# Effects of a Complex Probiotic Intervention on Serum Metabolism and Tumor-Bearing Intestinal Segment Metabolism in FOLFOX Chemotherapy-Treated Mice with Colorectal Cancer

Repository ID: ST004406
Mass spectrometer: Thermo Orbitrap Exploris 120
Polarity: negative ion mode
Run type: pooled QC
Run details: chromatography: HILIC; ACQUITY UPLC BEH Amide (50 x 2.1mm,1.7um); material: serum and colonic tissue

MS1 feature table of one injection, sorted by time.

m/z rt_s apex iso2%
603.939 182 6.2e5 -
114.980 182 6.1e5 -
246.019 182 5.8e5 -
434.946 182 4.9e5 -
159.964 182 4.8e5 -
226.047 182 4.6e5 -
882.761 182 4.4e5 72
336.969 182 4.1e5 -
128.071 182 3.8e5 -
454.916 182 3.7e5 -
158.969 182 3.5e5 -
310.008 182 3.2e5 -
337.053 182 3.0e5 -
532.923 182 2.8e5 -
552.896 182 2.8e5 -
605.955 182 2.7e5 -
436.905 182 2.7e5 -
606.861 182 2.5e5 -
980.737 182 2.5e5 -
312.024 182 2.5e5 -
982.729 182 2.4e5 -
353.208 182 2.3e5 -
409.983 182 2.2e5 -
356.939 182 2.1e5 -
228.063 182 2.0e5 -
412.955 182 2.0e5 -
238.993 182 2.0e5 -
510.932 182 1.9e5 -
338.928 182 1.9e5 -
212.956 182 1.9e5 -
630.900 182 1.9e5 -
196.058 182 1.8e5 -
650.848 182 1.8e5 -
463.951 182 1.8e5 -
452.899 182 1.8e5 -
690.809 182 1.7e5 -
411.089 182 1.7e5 -
534.881 182 1.5e5 -
377.208 182 1.5e5 -
741.849 182 1.4e5 -
742.774 182 1.4e5 -
510.883 182 1.4e5 -
788.762 182 1.3e5 -
561.928 182 1.3e5 -
172.985 182 1.3e5 -
1080.704 182 1.3e5 -
453.895 182 1.3e5 -
840.749 182 1.2e5 -
379.224 182 1.2e5 -
436.944 182 1.2e5 -
608.909 182 1.2e5 -
904.720 182 1.1e5 -
287.051 182 1.1e5 -
160.992 182 1.0e5 -
277.032 182 1.0e5 -
209.066 182 1.0e5 -
199.000 182 9.8e4 -
381.239 182 9.4e4 -
299.001 182 9.3e4 -
839.827 182 9.3e4 -
97.977 182 9.3e4 -
551.874 182 9.2e4 -
441.973 182 9.2e4 -
670.834 182 9.1e4 -
355.917 182 9.0e4 -
552.872 182 8.7e4 -
396.978 182 8.5e4 -
494.955 182 8.4e4 -
592.829 182 8.3e4 -
365.975 182 8.2e4 -
855.732 182 7.5e4 -
132.946 182 7.2e4 -
768.810 182 7.2e4 -
283.104 182 7.1e4 -
171.026 182 7.0e4 -
922.698 182 6.8e4 -
242.006 182 6.7e4 -
805.749 182 6.5e4 -
154.061 182 6.4e4 -
262.047 182 6.4e4 -
171.005 182 5.8e4 -
196.993 182 5.1e4 -
512.931 182 4.9e4 -
248.017 182 4.9e4 -
203.014 182 4.0e4 -
592.932 182 3.9e4 -
294.118 183 7.7e5 -
294.902 183 7.5e5 -
490.855 183 7.4e5 35
267.074 183 5.9e5 -
242.042 183 4.0e5 -
119.016 183 3.8e5 -
684.883 183 2.5e5 -
648.848 183 2.4e5 -
215.006 183 2.4e5 -
238.092 183 2.3e5 -
179.037 183 2.2e5 -
391.151 183 2.1e5 -
249.024 183 2.1e5 -
137.996 183 1.8e5 -
644.797 183 1.5e5 -
221.153 183 1.1e5 -
235.120 183 1.0e5 -
824.720 183 9.9e4 -
842.750 183 9.3e4 -
233.077 183 9.1e4 -
202.938 183 9.0e4 -
787.766 183 8.3e4 -
201.016 183 8.1e4 -
223.027 183 8.0e4 -
235.082 183 7.9e4 -
643.873 183 7.8e4 -
197.092 183 7.4e4 -
726.744 183 7.1e4 -
447.920 183 6.7e4 -
826.715 183 6.7e4 -
243.074 183 6.4e4 -
327.056 183 5.9e4 -
261.080 183 4.7e4 -
145.097 183 4.6e4 -
411.884 183 3.7e4 -
221.029 184 5.1e5 -
217.011 184 2.2e5 -
296.899 184 1.4e5 -
546.821 184 1.1e5 -
545.897 184 6.0e4 -
203.093 184 5.0e4 -
134.046 184 4.9e4 -
689.782 184 4.2e4 -
283.067 184 5.9e5 -
252.891 184 9.2e4 -
352.866 184 6.3e4 -
378.240 184 5.4e4 -
350.868 185 1.8e5 -
448.845 185 1.3e5 -
154.036 185 8.2e4 -
367.104 185 7.2e4 -
548.820 185 5.7e4 -
115.003 185 4.8e4 -
133.014 185 4.7e4 -
195.050 185 3.4e4 -
160.061 185 3.4e4 -
165.040 185 2.6e4 -
271.227 185 2.4e4 -
187.072 186 7.2e5 -
123.902 186 9.0e4 -
530.790 186 6.4e4 -
628.767 186 6.3e4 -
450.843 186 5.6e4 -
117.954 186 5.4e4 -
125.899 186 4.7e4 -
590.809 186 3.6e4 -
255.214 186 3.2e4 -
434.812 186 2.8e4 -
433.235 186 2.5e4 -
380.256 186 2.4e4 -
532.789 186 2.4e4 -
296.881 186 2.3e4 -
116.035 187 5.0e5 -
236.860 187 1.5e5 -
334.837 187 1.1e5 -
296.098 187 8.3e4 -
432.814 187 7.5e4 -
158.045 187 5.6e4 -
591.807 187 5.2e4 -
238.858 187 3.0e4 -
248.972 187 2.9e4 -
248.994 187 2.5e4 -
162.939 188 5.3e5 -
376.905 188 6.3e4 -
216.987 188 5.4e4 -
164.937 188 4.6e4 -
432.871 188 4.5e4 -
530.848 188 4.3e4 -
174.992 188 4.0e4 -
493.830 188 3.9e4 -
395.853 188 3.9e4 -
628.823 188 3.2e4 -
612.793 188 3.0e4 -
353.843 188 2.7e4 -
451.820 188 2.6e4 -
710.771 188 2.4e4 -
196.072 188 6.0e5 -
146.965 188 3.2e5 -
474.881 188 6.3e4 -
334.894 188 5.0e4 -
495.267 188 4.8e4 -
278.928 188 4.6e4 -
217.029 188 3.9e4 -
318.863 188 3.2e4 -
643.087 188 2.5e4 -
416.840 188 2.4e4 -
575.833 189 2.7e4 -
341.082 190 3.4e5 -
242.051 190 3.2e5 -
253.056 190 4.8e4 -
413.166 190 4.4e4 -
325.088 190 4.2e4 -
163.060 190 3.1e4 -
440.178 190 2.5e4 -
88.040 191 3.5e5 -
173.056 191 2.0e5 -
131.046 191 1.9e5 -
163.024 191 2.6e4 -
146.965 192 7.0e5 -
102.056 192 1.2e5 -
225.076 192 6.2e4 -
236.917 192 2.9e4 -
229.082 192 6.8e4 -
213.112 192 5.2e4 -
243.123 192 3.7e4 -
556.884 192 3.1e4 -
379.879 192 2.7e4 -
199.097 193 1.6e5 -
271.154 193 3.6e4 -
514.874 193 2.5e4 -
307.083 194 3.3e4 -
324.071 195 1.4e5 -
201.112 195 1.4e5 -
360.931 195 4.8e4 -
181.013 195 2.7e4 -
540.911 195 2.5e4 -
165.019 195 5.0e4 -
442.934 195 2.6e4 -
254.014 195 2.4e4 -
402.998 198 6.3e5 -
373.009 198 1.8e6 -
485.001 198 8.8e5 -
291.006 198 8.8e5 -
155.032 198 4.9e5 -
142.017 198 4.3e5 -
1161.490 199 1.8e6 -
1038.487 199 1.8e6 -
673.024 199 1.6e6 -
127.000 199 1.4e6 -
619.017 199 1.2e6 -
997.988 199 1.1e6 -
701.020 199 1.0e6 -
645.516 199 9.1e5 -
137.758 199 5.1e5 -
77.555 199 4.8e5 -
783.023 199 4.4e5 -
96.756 199 4.1e5 -
70.560 199 3.8e5 -
1120.489 200 2.1e6 -
756.538 200 1.9e6 -
97.671 200 1.7e6 -
70.449 200 1.7e6 -
455.011 200 1.5e6 -
79.560 200 1.3e6 -
100.334 200 1.1e6 -
106.783 200 1.0e6 -
109.445 200 9.1e5 -
1152.718 200 8.9e5 -
483.042 200 8.0e5 -
715.537 200 7.6e5 -
1114.025 200 7.5e5 -
88.671 200 6.4e5 -
826.013 200 6.3e5 -
744.010 200 6.1e5 -
94.447 200 5.3e5 -
785.012 200 5.3e5 -
117.257 200 5.1e5 -
85.335 200 5.0e5 -
552.004 200 4.9e5 -
99.003 200 4.9e5 -
97.783 200 4.6e5 -
86.667 200 4.2e5 -
76.256 200 3.9e5 -
608.988 200 3.8e5 -
537.014 200 1.9e6 -
82.111 200 1.5e6 -
1125.384 200 1.3e6 -
567.003 200 1.0e6 -
417.035 200 7.5e5 -
89.891 200 6.5e5 -
565.045 200 6.3e5 -
472.002 200 5.4e5 -
80.780 200 5.0e5 -
118.557 200 5.0e5 -
362.980 200 4.3e5 -
116.071 200 4.2e5 -
102.227 200 3.7e5 -
1010.971 200 3.5e5 -
73.029 200 3.2e5 -
1079.489 201 1.7e6 -
72.999 201 1.6e6 -
886.463 201 1.3e6 -
91.222 201 1.2e6 -
575.493 201 1.2e6 -
1173.474 201 8.3e5 -
82.003 201 6.9e5 -
96.757 201 6.6e5 -
1049.966 201 2.0e6 -
1131.969 201 1.8e6 -
927.464 201 1.7e6 -
533.989 201 1.5e6 -
1091.470 201 1.5e6 -
1009.468 201 1.3e6 -
472.035 201 1.3e6 -
942.993 201 9.1e5 -
1184.950 201 7.9e5 -
649.007 201 7.1e5 -
717.994 201 6.5e5 -
401.040 201 4.0e5 -
594.987 202 2.1e6 -
979.944 202 2.0e6 -
669.476 202 1.9e6 -
635.987 202 1.9e6 -
938.943 202 1.5e6 -
1102.947 202 1.4e6 -
1061.948 202 1.3e6 -
729.972 202 1.3e6 -
628.474 202 1.3e6 -
845.462 202 1.2e6 -
968.464 202 1.1e6 -
676.990 202 1.1e6 -
1143.949 202 1.1e6 -
804.460 202 1.1e6 -
770.974 202 9.7e5 -
1073.929 202 9.5e5 -
980.446 202 9.2e5 -
1021.449 202 8.1e5 -
823.956 202 7.9e5 -
1155.930 202 7.7e5 -
1114.929 202 7.1e5 -
141.031 202 6.1e5 -
595.489 202 6.0e5 -
648.471 202 5.4e5 -
124.001 202 4.4e5 -
744.061 203 1.7e6 -
647.969 203 1.7e6 -
897.941 203 1.7e6 -
1032.926 203 1.5e6 -
763.459 203 1.3e6 -
950.923 203 1.2e6 -
606.968 203 1.2e6 -
884.952 203 1.1e6 -
966.954 203 1.1e6 -
815.939 203 1.1e6 -
856.940 203 9.8e5 -
553.985 203 9.7e5 -
722.458 203 7.7e5 -
898.444 203 7.6e5 -
782.953 203 7.5e5 -
389.999 203 7.4e5 -
689.471 203 7.3e5 -
140.973 203 5.8e5 -
101.024 203 5.3e5 -
816.442 203 5.1e5 -
553.010 203 4.0e5 -
141.036 203 3.9e5 -
140.995 203 3.8e5 -
284.266 203 3.7e5 -
1085.908 203 3.7e5 -
607.470 203 3.4e5 -
734.438 203 2.2e5 -
103.039 203 2.2e5 -
252.045 203 1.7e6 -
545.970 203 1.4e6 -
639.953 203 9.5e5 -
802.949 203 9.1e5 -
171.027 203 9.1e5 -
868.920 203 8.5e5 -
700.951 203 8.3e5 -
774.938 203 7.6e5 -
741.951 203 7.1e5 -
565.966 203 7.0e5 -
659.949 203 6.0e5 -
538.046 203 5.6e5 -
522.015 203 4.3e5 -
794.934 203 4.1e5 -
504.969 203 3.9e5 -
337.234 203 3.8e5 -
546.472 203 3.7e5 -
753.934 203 3.2e5 -
974.886 203 2.7e5 -
622.078 204 1.6e6 -
728.042 204 1.5e6 -
604.017 204 8.8e5 -
215.038 204 7.9e5 -
733.937 204 7.1e5 -
786.919 204 6.3e5 -
456.043 204 5.9e5 -
720.947 204 4.4e5 -
119.016 204 4.3e5 -
374.040 204 4.3e5 -
644.060 204 4.1e5 -
692.935 204 3.7e5 -
179.055 204 3.3e5 -
179.037 204 3.2e5 -
210.035 204 2.3e5 -
675.478 204 2.3e5 -
219.174 204 2.1e5 -
701.455 204 1.7e5 -
294.067 205 1.9e6 -
646.039 205 1.6e6 -
480.054 205 1.4e6 -
398.051 205 1.3e6 -
316.049 205 1.1e6 -
